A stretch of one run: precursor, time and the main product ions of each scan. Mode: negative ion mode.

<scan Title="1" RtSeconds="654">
<mz>861.700 753.800 885.300 862.700 835.700 886.000 754.400 863.700 754.900 888.600 887.200 828.900 929.200 829.600 887.700 911.300 913.000 930.600 903.400 818.700</mz>
<I>1.000 0.866 0.798 0.739 0.599 0.566 0.531 0.527 0.514 0.513 0.455 0.444 0.438 0.415 0.390 0.379 0.356 0.328 0.319 0.313</I>
</scan>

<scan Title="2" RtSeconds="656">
<mz>861.700 862.500 753.800 885.900 836.000 863.000 754.800 753.000 835.000 888.800 887.600 885.300 754.300 781.300 827.600 886.700 829.400 891.500 772.200 933.400</mz>
<I>1.000 0.613 0.544 0.469 0.456 0.453 0.430 0.427 0.406 0.400 0.393 0.381 0.353 0.315 0.300 0.296 0.284 0.278 0.275 0.270</I>
</scan>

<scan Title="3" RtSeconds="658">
<mz>861.900 861.500 753.300 887.600 862.600 863.200 755.200 836.600 752.500 828.600 929.100 835.700 835.200 847.600 754.300 849.000 885.300 912.800 860.500 911.500</mz>
<I>1.000 0.871 0.699 0.694 0.617 0.502 0.486 0.447 0.446 0.440 0.406 0.400 0.396 0.370 0.351 0.350 0.346 0.338 0.329 0.289</I>
</scan>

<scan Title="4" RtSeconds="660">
<mz>861.500 862.800 753.900 862.100 753.100 885.400 835.800 887.600 754.700 829.400 945.800 829.000 849.500 777.100 828.200 778.100 933.200 863.600 902.900 852.500</mz>
<I>1.000 0.688 0.614 0.489 0.464 0.452 0.441 0.439 0.430 0.430 0.391 0.371 0.347 0.334 0.323 0.297 0.296 0.295 0.295 0.295</I>
</scan>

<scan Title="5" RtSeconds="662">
<mz>753.500 885.700 862.100 779.900 838.700 754.500 886.600 755.900 754.900 860.500 752.800 837.300 844.300 862.800 828.400 829.700 863.800 861.100 946.400 835.500</mz>
<I>1.000 0.931 0.773 0.757 0.754 0.729 0.718 0.689 0.671 0.665 0.605 0.598 0.596 0.550 0.548 0.533 0.527 0.490 0.483 0.467</I>
</scan>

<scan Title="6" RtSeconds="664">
<mz>861.700 754.600 753.400 861.100 887.500 909.800 885.400 835.200 888.800 886.500 836.100 790.300 784.100 852.300 834.400 867.100 945.400 858.500 805.100 815.100</mz>
<I>1.000 0.917 0.907 0.862 0.627 0.623 0.595 0.539 0.507 0.495 0.494 0.439 0.437 0.436 0.436 0.435 0.435 0.435 0.434 0.434</I>
</scan>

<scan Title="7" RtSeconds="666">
<mz>753.800 753.100 861.700 886.800 862.200 836.300 829.100 754.600 864.000 828.500 798.300 885.300 887.600 756.700 889.800 823.600 847.200 791.500 917.300 762.200</mz>
<I>1.000 0.917 0.681 0.672 0.626 0.606 0.595 0.534 0.517 0.505 0.503 0.482 0.464 0.436 0.435 0.427 0.408 0.392 0.372 0.372</I>
</scan>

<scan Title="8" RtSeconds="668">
<mz>861.600 753.700 862.200 886.800 829.000 752.500 835.500 850.900 849.800 863.100 888.800 887.800 836.100 773.900 876.900 858.300 761.500 945.200 796.200 921.000</mz>
<I>1.000 0.817 0.700 0.583 0.577 0.547 0.501 0.497 0.486 0.479 0.438 0.398 0.380 0.361 0.359 0.358 0.358 0.357 0.356 0.356</I>
</scan>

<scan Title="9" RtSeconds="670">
<mz>861.600 863.800 837.200 753.700 930.200 862.500 754.900 885.900 754.400 849.400 835.800 828.600 887.400 933.600 898.500 791.400 793.700 830.200 851.300 917.100</mz>
<I>1.000 0.793 0.736 0.728 0.708 0.690 0.653 0.609 0.582 0.560 0.550 0.548 0.546 0.520 0.439 0.438 0.438 0.438 0.438 0.438</I>
</scan>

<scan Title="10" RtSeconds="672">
<mz>863.800 753.600 861.800 863.000 861.100 890.500 764.400 835.100 851.400 765.000 865.300 889.000 859.500 828.700 862.500 924.000 815.300 870.600 800.200 874.600</mz>
<I>1.000 0.854 0.748 0.732 0.720 0.609 0.564 0.545 0.536 0.533 0.524 0.474 0.458 0.454 0.451 0.444 0.439 0.436 0.433 0.433</I>
</scan>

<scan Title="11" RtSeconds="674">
<mz>862.700 888.800 828.600 928.000 753.400 813.200 888.000 861.300 850.500 837.300 860.700 763.400 753.900 863.200 887.500 862.200 864.000 821.300 824.700 764.500</mz>
<I>1.000 0.861 0.649 0.618 0.591 0.581 0.543 0.534 0.527 0.524 0.524 0.501 0.484 0.475 0.471 0.470 0.469 0.432 0.431 0.427</I>
</scan>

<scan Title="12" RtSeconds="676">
<mz>888.500 837.400 813.700 862.700 929.500 782.800 846.800 754.500 861.900 886.000 863.900 829.200 753.500 861.300 930.700 887.400 893.800 948.900 794.500 783.600</mz>
<I>1.000 0.797 0.736 0.726 0.663 0.653 0.633 0.628 0.625 0.612 0.611 0.570 0.550 0.543 0.541 0.536 0.521 0.457 0.455 0.455</I>
</scan>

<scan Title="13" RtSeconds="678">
<mz>753.100 887.500 822.200 889.900 764.600 753.600 888.200 764.200 835.900 861.000 889.000 861.800 862.800 885.800 765.600 886.900 856.300 817.700 865.100 759.600</mz>
<I>1.000 0.795 0.706 0.689 0.653 0.626 0.618 0.601 0.595 0.589 0.543 0.541 0.531 0.507 0.471 0.470 0.455 0.451 0.450 0.449</I>
</scan>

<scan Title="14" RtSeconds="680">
<mz>887.600 861.700 809.900 888.900 764.500 847.900 861.200 835.700 863.300 888.100 821.900 862.500 796.500 849.600 790.600 754.900 753.100 753.900 828.700 899.100</mz>
<I>1.000 0.654 0.635 0.615 0.594 0.583 0.582 0.578 0.567 0.560 0.555 0.548 0.541 0.539 0.529 0.497 0.475 0.460 0.413 0.402</I>
</scan>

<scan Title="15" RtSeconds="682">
<mz>887.600 764.000 863.600 835.600 861.500 902.600 889.800 753.600 798.200 899.200 828.300 780.500 888.500 773.600 827.600 819.700 904.300 914.500 940.100 815.900</mz>
<I>1.000 0.688 0.684 0.680 0.679 0.669 0.664 0.647 0.625 0.616 0.507 0.484 0.480 0.436 0.435 0.434 0.434 0.434 0.434 0.433</I>
</scan>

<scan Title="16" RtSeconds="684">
<mz>790.800 754.700 822.000 890.000 753.700 889.000 853.400 945.800 764.900 863.700 862.000 830.000 753.100 887.600 888.200 827.900 908.600 821.500 781.200 885.800</mz>
<I>1.000 0.983 0.778 0.751 0.742 0.731 0.723 0.684 0.683 0.676 0.663 0.659 0.614 0.614 0.599 0.598 0.594 0.587 0.573 0.515</I>
</scan>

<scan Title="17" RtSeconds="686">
<mz>861.600 753.800 889.900 754.700 765.000 765.900 764.300 800.700 808.200 888.700 847.200 899.000 830.100 752.400 876.000 835.700 914.100 862.400 946.700 803.400</mz>
<I>1.000 0.807 0.739 0.690 0.661 0.647 0.644 0.616 0.589 0.565 0.555 0.549 0.517 0.515 0.505 0.454 0.449 0.435 0.435 0.433</I>
</scan>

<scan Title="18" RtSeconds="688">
<mz>797.700 753.400 765.000 862.700 875.700 753.900 861.600 764.500 835.800 822.600 847.500 765.800 905.400 829.300 887.600 755.100 864.900 754.700 835.200 886.900</mz>
<I>1.000 0.667 0.600 0.577 0.526 0.509 0.501 0.500 0.496 0.489 0.475 0.454 0.450 0.442 0.440 0.426 0.419 0.415 0.402 0.356</I>
</scan>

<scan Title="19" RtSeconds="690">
<mz>797.600 798.600 887.300 822.400 888.700 847.100 754.800 753.000 861.800 885.900 762.400 889.500 764.700 753.800 800.500 790.800 914.800 847.700 814.800 907.900</mz>
<I>1.000 0.524 0.514 0.413 0.377 0.344 0.343 0.342 0.341 0.328 0.309 0.301 0.295 0.281 0.269 0.261 0.258 0.257 0.240 0.240</I>
</scan>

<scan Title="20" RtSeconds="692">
<mz>797.800 798.700 861.300 754.000 753.300 829.600 862.600 764.700 876.800 836.800 773.800 800.800 796.700 790.200 887.300 914.800 790.600 835.900 787.000 889.100</mz>
<I>1.000 0.389 0.323 0.275 0.273 0.272 0.262 0.255 0.254 0.254 0.252 0.252 0.250 0.244 0.242 0.241 0.231 0.225 0.223 0.219</I>
</scan>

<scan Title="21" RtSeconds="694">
<mz>797.600 798.900 787.600 887.500 790.700 790.200 764.400 752.300 796.400 828.800 930.700 861.200 876.500 800.700 799.700 857.800 842.300 862.400 888.600 774.000</mz>
<I>1.000 0.190 0.141 0.116 0.115 0.114 0.109 0.107 0.104 0.103 0.102 0.102 0.101 0.100 0.099 0.095 0.091 0.089 0.088 0.085</I>
</scan>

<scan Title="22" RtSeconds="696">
<mz>797.800 798.800 799.900 887.500 774.000 861.500 835.300 913.900 787.700 864.800 841.700 844.500 829.200 766.700 843.400 753.500 790.700 764.500 761.900 836.300</mz>
<I>1.000 0.429 0.166 0.118 0.109 0.108 0.108 0.108 0.107 0.101 0.094 0.094 0.091 0.086 0.083 0.077 0.074 0.073 0.069 0.069</I>
</scan>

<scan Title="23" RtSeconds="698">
<mz>797.700 798.700 796.600 753.800 764.700 815.900 888.900 790.600 764.300 821.500 862.000 800.000 753.300 887.600 755.000 837.700 765.500 829.700 842.000 867.100</mz>
<I>1.000 0.346 0.156 0.145 0.135 0.120 0.119 0.117 0.114 0.114 0.114 0.111 0.104 0.102 0.096 0.096 0.090 0.082 0.082 0.080</I>
</scan>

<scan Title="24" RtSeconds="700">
<mz>797.600 798.500 888.900 913.700 799.600 796.500 765.000 777.400 777.800 753.600 832.100 773.600 790.600 887.300 863.400 907.400 887.800 847.500 839.700 897.000</mz>
<I>1.000 0.196 0.114 0.095 0.090 0.084 0.083 0.075 0.071 0.069 0.066 0.065 0.065 0.065 0.063 0.063 0.062 0.060 0.059 0.057</I>
</scan>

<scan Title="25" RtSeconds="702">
<mz>797.600 798.600 887.400 791.400 793.300 888.500 888.000 764.800 777.900 845.700 863.500 873.400 753.400 828.400 889.000 817.900 843.600 835.600 800.700 788.800</mz>
<I>1.000 0.332 0.182 0.135 0.134 0.128 0.127 0.127 0.126 0.126 0.124 0.111 0.108 0.108 0.108 0.103 0.100 0.098 0.096 0.096</I>
</scan>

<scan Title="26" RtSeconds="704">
<mz>797.400 797.900 798.700 777.800 790.600 888.700 799.600 887.600 774.000 925.900 863.800 837.200 756.100 861.800 774.700 787.200 769.100 828.600 847.700 787.700</mz>
<I>1.000 0.851 0.522 0.200 0.197 0.148 0.141 0.139 0.135 0.134 0.131 0.129 0.127 0.122 0.117 0.117 0.117 0.115 0.112 0.110</I>
</scan>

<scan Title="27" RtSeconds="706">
<mz>797.800 798.800 888.800 864.600 754.400 863.200 863.800 795.900 790.700 787.500 828.500 777.200 777.700 887.800 837.100 767.800 901.600 793.800 826.200 835.500</mz>
<I>1.000 0.328 0.187 0.185 0.165 0.164 0.156 0.153 0.153 0.151 0.143 0.141 0.138 0.138 0.136 0.135 0.129 0.128 0.128 0.125</I>
</scan>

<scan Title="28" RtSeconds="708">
<mz>797.800 798.900 863.800 777.300 865.700 776.500 788.700 864.800 884.900 891.600 773.600 793.500 865.200 778.000 795.600 944.200 790.300 889.800 799.500 796.300</mz>
<I>1.000 0.473 0.342 0.200 0.168 0.166 0.164 0.163 0.161 0.161 0.152 0.146 0.145 0.143 0.142 0.142 0.137 0.137 0.135 0.133</I>
</scan>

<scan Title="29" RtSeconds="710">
<mz>863.700 797.900 798.700 864.800 799.800 845.400 837.300 923.600 785.700 934.000 794.500 873.300 949.100 888.000 847.800 888.600 790.800 777.300 887.600 838.000</mz>
<I>1.000 0.848 0.418 0.341 0.220 0.214 0.209 0.204 0.199 0.199 0.191 0.190 0.186 0.186 0.185 0.181 0.179 0.171 0.170 0.164</I>
</scan>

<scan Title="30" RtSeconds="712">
<mz>863.700 797.600 864.500 865.500 798.700 790.900 890.000 789.100 777.500 753.900 931.200 787.900 887.000 861.800 845.200 887.600 796.700 799.500 842.600 773.500</mz>
<I>1.000 0.898 0.722 0.349 0.310 0.304 0.249 0.246 0.241 0.224 0.221 0.214 0.211 0.205 0.201 0.199 0.195 0.192 0.164 0.162</I>
</scan>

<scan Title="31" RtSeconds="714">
<mz>863.800 863.300 864.700 798.000 798.600 889.400 777.700 865.600 866.400 888.200 795.000 772.800 791.100 766.900 777.100 930.900 949.600 890.100 928.500 934.500</mz>
<I>1.000 0.664 0.557 0.354 0.216 0.171 0.166 0.165 0.151 0.145 0.144 0.143 0.135 0.135 0.130 0.129 0.129 0.121 0.116 0.111</I>
</scan>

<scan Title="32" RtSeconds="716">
<mz>863.800 797.800 864.600 796.600 889.600 799.100 865.600 932.800 890.400 866.400 771.700 800.300 753.900 949.000 862.600 888.900 829.100 798.600 768.100 885.600</mz>
<I>1.000 0.645 0.324 0.158 0.153 0.147 0.138 0.122 0.117 0.116 0.113 0.109 0.109 0.103 0.103 0.102 0.099 0.096 0.096 0.095</I>
</scan>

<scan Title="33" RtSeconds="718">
<mz>863.700 864.800 797.800 865.900 890.700 931.800 798.800 821.500 778.800 889.500 764.900 867.900 837.000 825.200 841.900 891.200 875.800 762.600 887.700 800.000</mz>
<I>1.000 0.595 0.465 0.172 0.150 0.139 0.137 0.120 0.110 0.110 0.106 0.099 0.097 0.093 0.090 0.090 0.089 0.089 0.086 0.085</I>
</scan>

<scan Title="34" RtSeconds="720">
<mz>863.800 797.400 864.600 889.500 798.600 865.400 890.200 793.000 931.600 865.900 799.500 777.900 888.000 835.900 844.700 911.700 891.000 891.600 787.800 802.000</mz>
<I>1.000 0.743 0.539 0.340 0.287 0.268 0.261 0.256 0.252 0.222 0.222 0.210 0.207 0.205 0.199 0.189 0.185 0.185 0.184 0.180</I>
</scan>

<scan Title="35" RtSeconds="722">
<mz>863.400 864.900 797.400 798.900 797.900 890.700 864.400 889.600 753.800 865.800 836.500 876.000 931.300 888.100 788.500 888.700 799.500 890.100 793.800 893.700</mz>
<I>1.000 0.669 0.538 0.468 0.463 0.383 0.344 0.275 0.244 0.231 0.221 0.206 0.197 0.196 0.195 0.192 0.190 0.185 0.184 0.181</I>
</scan>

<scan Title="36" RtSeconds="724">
<mz>797.600 863.600 864.400 890.600 890.200 889.700 863.000 888.800 865.800 931.300 753.700 796.500 798.700 829.700 892.300 866.700 799.500 861.500 753.200 921.200</mz>
<I>1.000 0.974 0.696 0.529 0.491 0.489 0.475 0.400 0.399 0.356 0.345 0.334 0.320 0.310 0.304 0.297 0.295 0.293 0.287 0.278</I>
</scan>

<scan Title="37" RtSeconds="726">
<mz>797.600 863.700 889.300 865.000 863.100 889.900 857.800 798.500 891.200 798.900 753.400 866.100 916.400 767.600 835.600 796.200 795.700 896.400 778.800 933.600</mz>
<I>1.000 0.776 0.566 0.418 0.402 0.335 0.295 0.295 0.288 0.279 0.271 0.259 0.234 0.232 0.208 0.200 0.195 0.194 0.192 0.189</I>
</scan>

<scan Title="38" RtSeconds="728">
<mz>797.700 863.800 890.800 889.300 889.700 798.500 863.300 864.800 891.700 865.400 787.600 777.800 823.400 866.000 862.300 892.200 866.600 862.800 799.400 926.100</mz>
<I>1.000 0.641 0.620 0.604 0.587 0.553 0.521 0.473 0.424 0.420 0.416 0.398 0.386 0.381 0.358 0.349 0.338 0.313 0.297 0.279</I>
</scan>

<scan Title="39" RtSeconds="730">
<mz>889.500 797.700 863.500 890.100 864.100 890.700 864.700 865.300 798.800 790.700 891.200 828.700 764.400 788.200 909.500 772.900 799.700 849.200 799.300 753.800</mz>
<I>1.000 0.794 0.663 0.616 0.581 0.566 0.511 0.501 0.500 0.484 0.474 0.470 0.462 0.442 0.438 0.431 0.417 0.405 0.370 0.369</I>
</scan>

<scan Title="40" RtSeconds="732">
<mz>797.900 889.600 797.500 864.800 915.100 866.000 798.900 863.700 890.800 863.200 864.100 796.500 899.000 810.900 886.300 801.700 892.500 793.900 826.700 904.900</mz>
<I>1.000 0.859 0.849 0.792 0.485 0.480 0.479 0.452 0.438 0.431 0.405 0.363 0.362 0.300 0.293 0.292 0.292 0.291 0.291 0.291</I>
</scan>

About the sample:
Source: Homo sapiens
Study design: Human mammary epithelial stem-like cells were transfected to overexpress G6PD in the cytosol or on the peroxisomal membrane. Lipidomic profiles were compared to test whether peroxisomal membrane G6PD supports ether lipid synthesis.
Preparation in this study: Folch lipid extraction of cell pellets with EquiSPLASH and ceramide internal standards; LC-MS/MS on Agilent 6490 QQQ with precursor and neutral loss scans (MS+, MS-, NL87, NL141, P184, P241-P369, P264).
Sample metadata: material: mammary epithelial stem-like cells; strain: hMEC FL2; method: P241-P369 scan
Data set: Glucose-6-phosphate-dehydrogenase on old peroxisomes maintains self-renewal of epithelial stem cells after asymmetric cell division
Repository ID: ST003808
